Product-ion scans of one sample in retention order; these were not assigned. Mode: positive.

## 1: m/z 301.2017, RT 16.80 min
69.0679 194
131.0854 159
137.0607 186
159.0795 370
171.0808 154
173.0969 170
177.0911 999
178.0939 146
185.0989 123
189.0887 291
191.1081 302
199.1110 132
203.1031 276
213.1273 148
215.1062 164
217.1210 235
227.1400 207
230.1308 230
231.1315 289
243.1375 122
245.1527 635
246.1554 148

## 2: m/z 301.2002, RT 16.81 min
69.0689 167
131.0885 147
137.0575 196
159.0801 358
163.0760 188
171.0809 146
173.0938 212
177.0896 999
178.0897 107
185.0945 192
189.0929 351
191.1040 375
199.1102 107
199.1448 148
203.1039 162
213.1295 158
217.1221 276
227.1410 221
229.1247 118
231.1387 145
243.1420 131
245.1533 599

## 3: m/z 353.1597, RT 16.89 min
207.0810 52
209.0963 140
210.1044 116
221.1147 39
223.1080 47
224.1225 52
229.0875 145
235.1040 52
235.1387 52
236.1248 95
237.0956 48
237.1620 71
247.1514 74
250.1362 83
265.1586 712
266.1664 222
283.1662 183
284.1759 42
293.1530 999
294.1542 290
295.1687 57
311.1577 87

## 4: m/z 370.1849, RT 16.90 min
229.0822 34
230.0791 35
265.1570 252
266.1609 57
283.1650 57
293.1517 999
294.1542 231
295.1466 30
311.1709 53
312.2211 33

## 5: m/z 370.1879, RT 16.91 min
209.1030 32
213.0916 36
229.0869 106
236.1246 32
265.1606 400
266.1610 92
283.1678 67
293.1521 999
294.1573 264
295.1626 35
311.1669 161
312.1686 38
312.2049 31

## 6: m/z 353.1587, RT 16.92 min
195.1185 33
209.0967 168
210.1052 45
222.1015 44
223.1127 47
229.0868 124
230.0856 42
236.1190 47
237.0890 46
237.1633 49
247.1471 60
250.1343 91
251.1345 33
265.1573 831
266.1600 159
283.1679 101
293.1520 999
294.1550 204
311.1642 77

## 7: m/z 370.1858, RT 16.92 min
209.0941 41
229.0851 60
265.1567 231
266.1599 77
283.1718 32
293.1541 999
294.1569 201
295.1611 74
311.1598 131

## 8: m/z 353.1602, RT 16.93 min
195.1181 36
207.0832 34
209.0970 188
210.1017 99
221.0987 31
222.1030 42
222.1430 35
223.1142 52
229.0859 136
230.0870 32
235.1115 35
236.1191 54
237.0945 39
237.1636 59
250.1337 104
251.1401 35
265.1580 945
266.1634 190
283.1711 88
293.1532 999
294.1554 227
311.1647 92

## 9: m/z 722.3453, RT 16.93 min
293.1535 326
294.1597 74
311.1619 66
353.1741 999
354.1762 264
355.1784 33
370.1945 38

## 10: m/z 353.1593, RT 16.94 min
195.1135 33
209.0962 217
210.1036 50
222.1046 48
223.1097 46
229.0859 116
236.1182 54
237.0961 30
237.1643 45
247.1488 35
250.1344 71
265.1578 718
266.1608 140
283.1699 91
293.1532 999
294.1558 199
311.1632 58

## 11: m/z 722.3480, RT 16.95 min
293.1535 345
294.1542 69
311.1630 74
353.1723 999
354.1753 269
355.1816 36

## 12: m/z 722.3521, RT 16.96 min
293.1527 399
294.1590 50
311.1613 72
353.1727 999
354.1785 230

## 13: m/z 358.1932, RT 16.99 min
83.0837 342
195.1148 254
197.0942 113
199.1077 165
213.0916 146
215.1032 410
217.1111 102
223.1114 347
224.1212 95
227.1055 209
228.1148 447
229.1237 271
230.1429 104
241.1206 973
242.1337 248
255.1380 384
256.1453 105
269.1460 164
279.1745 124
297.1838 999
298.1870 336
299.1948 92

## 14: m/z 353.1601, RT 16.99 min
181.0969 62
183.0806 31
195.1179 33
201.0880 39
209.0954 350
210.1007 93
222.1038 46
223.1123 60
224.1148 31
229.0862 144
236.1202 47
237.0998 43
237.1613 56
247.1503 47
250.1344 79
265.1583 722
266.1633 182
283.1673 115
284.1676 33
293.1532 999
294.1593 141
311.1646 70

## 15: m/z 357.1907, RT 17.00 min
83.0849 326
171.0792 83
195.1154 144
197.0932 141
209.0883 98
211.1069 100
213.0883 103
213.1229 111
215.1061 323
217.1174 84
223.1133 419
227.1056 225
228.1140 426
229.1192 230
241.1224 999
242.1212 251
255.1399 270
256.1406 100
269.1481 96
279.1750 94
297.1851 962
298.1897 112

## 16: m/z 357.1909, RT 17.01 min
69.0682 89
83.0847 171
195.1208 188
197.0960 77
213.0897 131
213.1285 74
215.1058 332
216.1035 80
223.1120 429
224.1170 82
227.1046 98
228.1154 317
229.1215 149
241.1223 999
242.1275 243
243.1293 56
255.1359 218
256.1473 79
295.1520 71
297.1839 598
298.1900 126
299.1939 58

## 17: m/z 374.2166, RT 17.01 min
83.0866 45
182.1093 50
195.1125 162
213.0887 102
213.1355 86
217.1161 49
223.1110 332
224.1088 47
228.1037 64
228.1776 48
239.0985 43
241.1217 999
242.1273 172
269.2141 56
293.1813 82
294.1562 79
295.1581 77
297.1757 68
298.1966 53
315.1361 50
371.1366 53

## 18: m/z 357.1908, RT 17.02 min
69.0701 82
83.0838 206
195.1149 131
196.1158 60
197.0942 123
198.0980 58
199.1115 62
211.1039 69
212.0937 66
213.0912 119
213.1236 68
215.1049 181
223.1097 339
227.1022 163
228.1130 225
229.1148 88
241.1224 999
242.1262 210
251.1392 62
255.1354 153
279.1720 82
297.1832 548

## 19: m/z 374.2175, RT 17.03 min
83.0849 70
85.0337 53
109.1119 55
195.1145 142
196.1172 43
213.0854 60
214.1015 43
215.1158 40
223.1129 349
224.1091 69
237.0858 44
241.1196 999
242.1279 216
292.1973 41
293.1484 128
295.1908 58
297.1791 80
313.2039 51
315.1530 54

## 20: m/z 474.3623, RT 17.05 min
147.0354 147
236.1474 999
236.2667 126
456.3610 233
457.3581 103
458.4276 114

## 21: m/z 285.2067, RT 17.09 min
69.0689 147
81.0669 43
121.0674 50
131.0984 46
133.0934 62
146.0710 71
147.0760 165
158.0698 60
159.0804 223
160.0846 65
161.0950 999
162.0998 151
173.0962 343
175.1128 175
176.1107 55
186.0862 50
187.0979 120
188.0935 54
201.1304 129
215.1436 173
229.1665 70
243.1765 57

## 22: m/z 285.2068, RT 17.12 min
69.0691 179
105.0688 66
109.1034 30
121.0647 48
133.1040 83
135.0810 43
146.0702 91
147.0794 199
159.0763 204
160.0900 34
161.0964 999
162.0980 147
173.0963 229
174.1051 35
175.1104 200
187.1103 174
201.0740 33
201.1264 107
215.1425 188
216.1430 35
229.1595 119

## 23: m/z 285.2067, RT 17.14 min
69.0689 115
105.0683 61
109.1019 46
121.0642 97
131.0854 38
133.1026 40
145.0978 36
146.0708 43
147.0796 133
159.0801 214
160.0869 46
161.0953 999
162.0993 99
172.0890 40
173.0955 215
174.1055 40
175.1111 248
176.1125 41
187.1068 133
201.1262 111
215.1416 140
229.1574 71

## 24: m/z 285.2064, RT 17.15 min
69.0690 167
105.0695 54
121.0653 86
133.1010 63
135.0804 70
146.0741 40
147.0819 212
159.0803 149
160.0871 54
161.0953 999
162.1008 84
173.0962 281
174.1003 55
175.1107 325
187.1120 117
200.1159 35
201.1241 110
202.1293 35
213.1265 40
215.1436 86
229.1594 144
243.1722 51

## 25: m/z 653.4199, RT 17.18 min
109.1026 75
127.1150 112
159.0780 113
173.0950 162
175.1130 75
187.1137 125
213.1246 84
243.1319 84
245.1916 116
255.1719 442
269.1931 78
271.2030 135
273.1851 312
281.1872 84
283.2027 188
299.1978 999
299.3044 73
300.2022 150
301.2060 137
317.2113 110
318.2087 73
335.2085 72

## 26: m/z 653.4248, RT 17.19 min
127.1131 159
159.0793 159
161.0936 55
171.0806 52
173.0966 127
201.1230 62
214.1307 58
225.1231 61
245.1979 76
255.1760 299
269.1888 73
271.2042 64
273.1868 154
274.1883 62
281.1904 156
283.2061 88
287.2009 96
299.2001 999
300.2025 196
301.2130 156
317.2101 235
318.2157 53

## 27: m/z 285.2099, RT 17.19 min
69.0673 243
105.0711 86
109.0980 102
131.0847 56
133.0961 76
141.0626 60
146.0713 83
147.0810 207
159.0806 233
161.0963 999
162.0967 144
172.0874 56
173.0994 184
174.1014 61
175.1110 243
187.1086 147
189.1256 83
201.1274 185
213.1259 60
215.1416 174
229.1259 105
229.1602 120

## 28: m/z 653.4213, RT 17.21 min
109.0978 54
127.1141 125
159.0792 143
171.0792 52
173.0957 130
175.1087 75
225.1269 71
227.1450 67
245.1936 69
255.1749 315
256.1793 87
257.1813 63
273.1831 157
281.1882 83
283.2019 116
287.1976 73
299.2018 999
300.2010 191
301.2122 94
317.2070 166
317.2840 66
318.2086 56

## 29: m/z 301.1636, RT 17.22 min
69.0690 309
83.0848 58
95.0847 90
105.0698 59
109.1029 77
121.0659 238
145.0976 74
147.0795 381
149.0987 60
158.0726 117
159.0804 389
161.0952 999
173.0956 852
175.1125 384
187.1101 214
193.0864 72
201.0899 100
201.1237 181
214.1248 71
215.1403 208
229.1585 286
285.2212 73

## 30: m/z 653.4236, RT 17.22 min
109.1043 59
127.1117 193
159.0813 99
171.0795 61
173.0947 113
175.1112 88
225.1275 74
243.1446 69
245.1843 98
255.1732 310
256.1770 72
257.1912 76
269.1891 70
273.1809 219
281.1870 133
283.2022 128
284.2094 56
287.1995 82
299.1994 999
300.2045 168
301.2182 119
317.2071 237

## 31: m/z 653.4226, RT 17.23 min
127.1114 230
147.0780 58
159.0801 86
161.0962 50
173.0966 132
175.1121 96
213.1282 90
225.1311 79
243.1452 49
255.1747 388
256.1727 101
257.1864 76
271.1994 81
273.1817 204
281.1852 109
283.2064 103
284.2107 59
287.2001 49
299.1994 999
300.2046 257
301.2141 132
317.2091 180

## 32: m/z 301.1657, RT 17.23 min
69.0696 450
121.0670 389
131.0841 96
135.0784 122
147.0783 547
158.0704 158
159.0801 636
161.0958 999
173.0958 967
174.1014 96
175.1101 800
187.1103 407
193.0868 166
201.0953 193
201.1246 304
215.1438 255
227.1340 142
229.1172 128
229.1563 260
243.0950 121
243.1620 185
285.2229 159

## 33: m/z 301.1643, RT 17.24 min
69.0709 233
97.1003 77
109.0950 120
121.0636 327
145.0974 111
147.0793 200
159.0805 598
160.0842 92
161.0949 999
165.0883 107
173.0983 712
175.1108 431
187.1106 278
189.1242 111
193.0827 218
199.0946 98
201.0910 316
201.1252 173
203.1439 77
215.1430 227
229.1556 323
285.2198 82

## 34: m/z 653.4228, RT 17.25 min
127.1115 190
147.0810 58
159.0800 131
173.0923 125
175.1119 63
213.1268 89
225.1277 74
227.1411 85
245.1906 77
255.1742 395
256.1765 57
257.1885 89
269.1904 81
271.2040 66
273.1851 210
281.1911 122
283.2038 126
287.2067 59
299.1998 999
300.1993 237
301.2175 135
317.2133 188

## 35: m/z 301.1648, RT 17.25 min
69.0681 126
83.0830 103
121.0634 249
131.0858 80
135.0779 93
145.0706 113
147.0792 314
155.0847 96
159.0799 338
160.0821 112
161.0955 999
165.0933 125
173.0955 559
175.1111 404
187.1112 146
193.0873 162
199.1044 108
201.0931 226
215.1441 237
229.1534 100
245.1076 76
285.2042 104

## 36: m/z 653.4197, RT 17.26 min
127.1106 141
159.0805 158
161.0950 90
173.0951 76
175.1160 74
185.0945 49
213.1259 58
225.1326 102
227.1466 62
243.1394 86
245.1854 91
255.1738 391
256.1769 52
271.2031 54
273.1862 203
281.1853 111
283.2009 184
287.1975 44
299.2005 999
300.2021 196
301.2169 144
317.2105 161

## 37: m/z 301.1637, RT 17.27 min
69.0691 250
121.0647 423
145.0960 173
147.0815 340
159.0812 559
160.0881 151
161.0964 837
165.0986 153
173.0961 999
175.1167 462
185.0934 166
187.1131 300
193.0902 145
199.1135 241
201.0930 432
201.1250 315
228.1043 151
229.1603 333
229.1966 169
243.0990 177
243.1316 151
285.2216 151

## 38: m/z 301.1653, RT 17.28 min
69.0707 166
121.0664 176
147.0744 205
147.0944 244
155.0838 137
159.0781 361
161.0972 511
165.0868 125
173.0949 999
174.1027 169
175.1075 454
177.0870 139
187.1043 176
193.0808 160
201.0886 141
201.1337 123
227.1413 146
229.1563 183
243.1006 119
244.1127 126
283.1563 123
283.2033 134

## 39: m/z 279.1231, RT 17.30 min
143.0943 216
195.0799 183
196.0942 176
211.1111 300
218.0692 353
219.0881 266
221.0623 263
222.0683 163
231.0888 176
233.1378 290
236.0802 999
237.0830 293
246.1020 326
249.0881 479
250.0910 173
262.1290 210
264.1176 473
266.1813 200

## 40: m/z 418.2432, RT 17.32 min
69.0324 83
85.0188 54
171.0800 63
173.0968 58
176.0385 50
199.1140 79
211.1135 45
212.1200 77
213.1409 49
225.1265 599
226.1310 205
239.1491 123
281.1895 999
281.2513 140
282.1888 313

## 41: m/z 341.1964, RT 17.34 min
69.0701 88
83.0882 98
171.0766 88
183.1293 75
185.0904 95
197.0944 161
197.1291 140
198.1274 105
199.1072 227
207.1165 237
208.1403 64
210.1009 133
211.1114 98
212.1217 139
213.1214 144
225.1259 690
226.1356 207
227.1371 88
231.1437 94
239.1445 80
281.1880 999
282.1927 183

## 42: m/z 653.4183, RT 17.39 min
127.1121 161
159.0797 127
171.0751 61
173.0972 57
175.1105 98
176.1182 55
201.1269 74
213.1313 90
225.1255 71
245.1909 78
255.1754 429
256.1762 69
257.1878 72
269.1971 82
273.1812 163
281.1896 81
283.2053 89
287.2057 71
299.1999 999
300.2046 257
301.2144 123
317.2127 124

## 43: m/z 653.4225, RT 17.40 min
127.1100 131
159.0789 163
171.0786 79
173.0998 100
175.1157 74
213.1242 93
225.1284 166
227.1364 65
243.1418 71
245.1858 116
255.1747 477
257.1866 94
273.1889 161
281.1848 107
282.1936 65
283.2069 171
284.2047 73
287.2023 85
299.1987 999
300.2016 199
301.2173 146
317.2120 113

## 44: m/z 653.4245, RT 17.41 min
127.1120 197
159.0813 155
161.0996 53
173.0942 109
185.0950 72
213.1282 61
225.1280 144
227.1410 67
243.1358 97
245.1915 64
255.1759 367
257.1918 66
271.1929 75
273.1840 180
281.1953 111
283.2054 127
287.2003 68
299.2000 999
300.2032 245
301.2129 120
317.2129 167
318.2126 52

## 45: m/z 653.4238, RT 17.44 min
123.1158 79
127.1117 154
159.0770 163
173.0970 136
175.1141 122
213.1274 96
225.1251 77
227.1418 95
243.1371 129
245.1866 154
255.1738 324
256.1862 77
269.1828 87
273.1825 177
281.1900 80
283.2031 218
287.2010 114
299.1991 999
300.2034 174
301.2121 211
317.2117 210
318.2118 83

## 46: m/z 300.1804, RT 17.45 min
69.0700 116
109.1035 65
145.0920 82
155.0858 206
156.0852 57
159.1075 59
171.0789 111
173.0947 806
174.1046 124
177.0869 85
183.0811 258
185.0954 77
199.1122 105
200.1117 90
201.0905 999
202.0949 198
203.1180 57
211.1086 66
213.1188 133
217.0826 175
227.1140 90
243.1001 70

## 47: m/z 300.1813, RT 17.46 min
69.0684 62
109.1002 87
117.0656 50
155.0810 161
159.0767 66
171.0821 49
173.0954 949
174.0938 136
181.1204 46
183.0791 112
199.1137 122
201.0926 999
202.0954 92
213.1241 94
217.0960 79
218.1096 46
225.1357 48
227.1048 136
228.1071 49
237.1684 48
247.1475 63
265.1850 46

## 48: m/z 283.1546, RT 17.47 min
155.0887 143
169.0982 136
171.0825 393
173.0973 556
181.1007 175
183.1153 209
185.0924 224
195.1215 279
199.1128 474
209.0957 154
211.1125 252
212.1230 274
213.1263 468
223.1088 195
223.1460 161
227.1048 228
235.1481 168
237.1682 184
241.1585 249
247.1502 487
265.1564 999
266.1584 215

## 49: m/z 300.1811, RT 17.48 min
95.0803 40
143.0871 38
145.1001 56
155.0840 105
158.0709 40
159.0820 111
161.1014 42
171.0861 63
173.0972 764
174.1004 162
181.1035 66
183.0779 117
185.0958 65
199.1136 133
201.0912 999
202.0991 136
217.0842 56
227.1081 112
227.1333 107
228.1016 56
265.1540 47
268.1573 42

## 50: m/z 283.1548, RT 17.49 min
171.0796 507
173.0959 702
181.0984 153
183.1134 208
185.0953 138
195.1152 312
199.1117 381
201.0910 211
209.0921 184
211.1117 201
212.1183 348
213.1255 467
223.1119 237
223.1414 152
227.1063 255
235.1470 266
237.1644 281
241.1537 351
247.1496 591
248.1471 149
265.1587 999
266.1634 305

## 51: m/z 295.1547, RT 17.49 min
67.0538 79
81.0688 63
109.1056 70
142.0775 72
143.0793 56
157.1002 66
167.0829 89
171.0754 47
185.0969 174
187.1118 123
195.0836 48
197.0928 44
198.0649 42
199.0711 66
211.1103 58
213.0911 999
214.0952 132
215.1100 42
239.1105 94
252.1127 44
253.1246 58
267.1768 43

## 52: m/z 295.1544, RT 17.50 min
67.0552 83
81.0700 51
109.1002 71
142.0739 52
157.0979 87
167.0887 63
183.0766 47
183.1176 37
185.0963 260
187.1092 78
195.0806 62
197.0988 65
198.0705 45
199.0699 45
213.0908 999
214.0913 181
225.1230 41
237.0868 44
239.1057 123
252.1203 49
253.1181 58
267.1692 44

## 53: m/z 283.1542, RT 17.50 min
99.0806 181
171.0792 450
173.0963 524
181.0984 274
183.1160 259
185.0961 187
195.1207 270
199.1097 485
207.1169 147
209.0966 198
209.1292 186
211.1085 306
212.1144 288
213.1272 344
223.1136 184
227.1068 218
235.1437 300
237.1595 298
241.1604 385
247.1472 669
265.1573 999
266.1615 240

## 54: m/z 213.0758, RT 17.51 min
115.0504 43
128.0601 90
129.0695 269
141.0698 154
142.0762 999
143.0822 158
144.0930 44
152.0602 154
156.0891 58
157.0990 224
158.1059 65
165.0692 108
167.0836 160
169.0582 82
170.0743 386
171.0801 84
185.0958 352
186.1221 57
198.0680 181
199.0683 41

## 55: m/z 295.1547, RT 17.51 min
67.0536 104
81.0704 54
109.1026 68
142.0755 70
157.0993 74
167.0845 66
171.0794 42
185.0937 232
186.1006 33
187.1096 64
193.1000 42
195.0816 59
198.0722 37
199.0754 54
211.1077 57
213.0909 999
214.0942 135
224.1162 36
225.1306 48
239.1052 102
252.1111 59
253.1222 62

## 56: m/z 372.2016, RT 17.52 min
213.0915 999
214.0949 137
239.1080 55
295.1686 636
296.1708 146

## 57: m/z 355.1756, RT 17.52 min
185.0962 38
213.0907 999
214.0936 140
239.1067 77
252.1142 37
253.1197 44
295.1686 599
296.1742 126

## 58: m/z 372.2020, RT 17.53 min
109.1009 31
185.0955 48
213.0905 999
214.0943 126
239.1056 40
253.1216 49
295.1691 582
296.1704 155

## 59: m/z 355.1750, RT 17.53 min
109.1003 48
185.0947 45
213.0912 999
214.0936 146
239.1049 115
253.1219 45
277.1603 33
295.1689 634
296.1715 112

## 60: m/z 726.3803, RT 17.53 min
213.0894 363
214.0974 64
295.1685 999
296.1728 196
297.1747 36
355.1910 112
356.1885 42
372.2171 97

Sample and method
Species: Eremophila spuria
MS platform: micrOTOF-Q II
Study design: Leaf extracts of 291 species and subspecies of the plant tribe Myoporeae, mainly Eremophila, were profiled by untargeted LC-MS/MS to build a molecular network of chemical diversity. Samples are grouped by phylogenetic clade, leaf traits, pollination, distribution and traditional use. Pooled QC samples are included.
This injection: material: leaf extract; phylogenetic clade: h12; setting: eremean
Dataset: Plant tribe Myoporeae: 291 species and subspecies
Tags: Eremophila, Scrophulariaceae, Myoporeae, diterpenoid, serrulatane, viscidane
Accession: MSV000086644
